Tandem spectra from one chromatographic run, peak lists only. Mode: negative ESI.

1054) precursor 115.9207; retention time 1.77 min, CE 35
|m/z (Th)|int|
|-----|-----|
|77.0309|853|
|86.1059|750|
|93.0511|729|
|98.0239|1536|
|99.9251|10000|
|104.0181|690|
|115.9200|9507|

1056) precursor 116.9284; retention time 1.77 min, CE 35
|m/z (Th)|int|
|-----|-----|
|99.9251|9600|
|116.9278|10000|

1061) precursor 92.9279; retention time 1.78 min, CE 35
|m/z (Th)|int|
|-----|-----|
|72.0368|959|
|85.1077|1055|
|86.9480|1125|
|92.9275|10000|

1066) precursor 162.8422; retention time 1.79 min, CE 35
|m/z (Th)|int|
|-----|-----|
|61.0867|5756|
|94.9240|9463|
|116.9198|10000|

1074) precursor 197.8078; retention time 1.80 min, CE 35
|m/z (Th)|int|
|-----|-----|
|160.8413|3855|
|162.8382|10000|
|197.8070|4890|

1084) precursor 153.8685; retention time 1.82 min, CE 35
|m/z (Th)|int|
|-----|-----|
|82.0290|2250|
|118.8988|854|
|144.9340|773|
|153.8675|10000|

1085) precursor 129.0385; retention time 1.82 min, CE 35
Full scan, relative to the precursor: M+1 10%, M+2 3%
|m/z (Th)|int|
|-----|-----|
|50.7154|165|
|52.5681|172|
|56.7338|167|
|61.7522|167|
|85.0481|204|
|99.4414|182|
|108.6452|169|
|129.0379|10000|

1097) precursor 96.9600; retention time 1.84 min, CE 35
|m/z (Th)|int|
|-----|-----|
|78.9585|8062|
|79.9568|3787|
|96.9595|10000|

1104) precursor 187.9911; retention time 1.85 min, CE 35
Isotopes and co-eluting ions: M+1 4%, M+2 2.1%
|m/z (Th)|int|
|-----|-----|
|125.8724|3105|
|128.0345|10000|
|141.8672|3623|
|159.8777|700|
|187.9896|397|

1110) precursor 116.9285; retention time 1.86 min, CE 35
|m/z (Th)|int|
|-----|-----|
|99.9252|9741|
|116.9278|10000|

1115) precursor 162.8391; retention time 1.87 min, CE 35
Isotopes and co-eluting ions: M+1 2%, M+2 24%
|m/z (Th)|int|
|-----|-----|
|60.9294|329|
|147.9240|370|
|162.8379|10000|

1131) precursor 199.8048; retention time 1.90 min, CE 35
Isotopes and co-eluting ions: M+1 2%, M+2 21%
|m/z (Th)|int|
|-----|-----|
|80.9741|574|
|162.8382|10000|
|164.8351|9043|
|199.8039|6572|

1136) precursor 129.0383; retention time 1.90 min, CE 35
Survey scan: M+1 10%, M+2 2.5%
|m/z (Th)|int|
|-----|-----|
|72.1080|177|
|72.1676|199|
|73.6574|178|
|82.7378|166|
|85.0289|249|
|85.1355|184|
|97.0356|197|
|129.0379|10000|

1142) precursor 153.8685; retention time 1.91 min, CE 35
|m/z (Th)|int|
|-----|-----|
|68.3871|246|
|72.5476|236|
|72.6405|257|
|82.0291|937|
|82.6046|237|
|84.5217|288|
|101.3069|245|
|118.8987|238|
|153.8677|10000|

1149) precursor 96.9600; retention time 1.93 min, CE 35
|m/z (Th)|int|
|-----|-----|
|78.9585|6924|
|79.9568|3618|
|96.9595|10000|

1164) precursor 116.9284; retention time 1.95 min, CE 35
|m/z (Th)|int|
|-----|-----|
|99.9252|9004|
|116.9278|10000|

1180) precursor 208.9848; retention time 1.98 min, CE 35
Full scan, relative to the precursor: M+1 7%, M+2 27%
|m/z (Th)|int|
|-----|-----|
|108.0196|1572|
|151.0252|10000|

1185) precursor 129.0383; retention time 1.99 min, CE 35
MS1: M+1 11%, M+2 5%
|m/z (Th)|int|
|-----|-----|
|54.0383|252|
|68.8946|245|
|69.9772|225|
|111.0076|249|
|114.1404|244|
|129.0379|10000|

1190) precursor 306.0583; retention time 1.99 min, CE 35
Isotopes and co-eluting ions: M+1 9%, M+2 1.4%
|m/z (Th)|int|
|-----|-----|
|61.9878|10000|

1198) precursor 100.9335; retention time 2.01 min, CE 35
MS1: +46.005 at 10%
|m/z (Th)|int|
|-----|-----|
|54.6104|9330|
|67.6972|8998|
|73.6581|8982|
|80.5531|8691|
|81.4062|8384|
|84.3981|10000|
|84.5632|9111|

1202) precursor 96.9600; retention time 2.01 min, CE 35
|m/z (Th)|int|
|-----|-----|
|78.9584|6587|
|79.9567|3499|
|96.9594|10000|

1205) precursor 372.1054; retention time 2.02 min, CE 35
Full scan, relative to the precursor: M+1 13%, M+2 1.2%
|m/z (Th)|int|
|-----|-----|
|128.0345|10000|

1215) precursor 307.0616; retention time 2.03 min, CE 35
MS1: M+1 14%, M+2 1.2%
|m/z (Th)|int|
|-----|-----|
|61.9878|10000|
|62.9849|677|
|111.0194|439|
|128.9636|740|
|151.0250|320|
|172.9532|978|

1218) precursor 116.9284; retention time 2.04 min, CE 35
|m/z (Th)|int|
|-----|-----|
|73.0289|833|
|99.0081|420|
|99.9251|9321|
|116.9278|10000|

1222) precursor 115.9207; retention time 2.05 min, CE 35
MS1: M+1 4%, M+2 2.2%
|m/z (Th)|int|
|-----|-----|
|98.0239|380|
|99.9251|10000|
|115.9200|8516|

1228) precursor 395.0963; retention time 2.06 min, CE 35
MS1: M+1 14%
|m/z (Th)|int|
|-----|-----|
|108.0197|746|
|151.0253|10000|

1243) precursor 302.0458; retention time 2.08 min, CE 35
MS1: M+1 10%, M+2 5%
|m/z (Th)|int|
|-----|-----|
|75.8819|322|
|78.9583|395|
|96.9593|1039|
|96.9688|862|
|98.9551|546|
|108.0195|788|
|128.0339|375|
|151.0252|10000|
|158.0548|340|
|211.9642|311|

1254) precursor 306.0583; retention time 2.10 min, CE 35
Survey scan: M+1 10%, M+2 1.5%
|m/z (Th)|int|
|-----|-----|
|61.9878|10000|
|128.0340|3096|
|180.0653|8291|
|194.9078|2098|
|202.0472|4270|
|238.0237|8042|

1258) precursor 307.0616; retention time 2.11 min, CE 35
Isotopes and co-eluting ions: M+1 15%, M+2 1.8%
|m/z (Th)|int|
|-----|-----|
|61.9878|10000|
|62.9848|549|
|128.9638|585|
|172.9533|884|

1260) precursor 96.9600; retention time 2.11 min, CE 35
|m/z (Th)|int|
|-----|-----|
|78.9584|6270|
|79.9567|3386|
|96.9594|10000|

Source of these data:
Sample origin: Homo sapiens
MS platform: Thermo Fusion Tribrid Orbitrap
Preparation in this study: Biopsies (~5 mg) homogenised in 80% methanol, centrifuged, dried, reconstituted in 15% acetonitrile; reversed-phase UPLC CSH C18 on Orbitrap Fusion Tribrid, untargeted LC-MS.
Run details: treatment: before FMT-AID; material: colon biopsy; clinical group: ulcerative colitis; sample source: Biopsy; factor: Pre-FMT
Dataset: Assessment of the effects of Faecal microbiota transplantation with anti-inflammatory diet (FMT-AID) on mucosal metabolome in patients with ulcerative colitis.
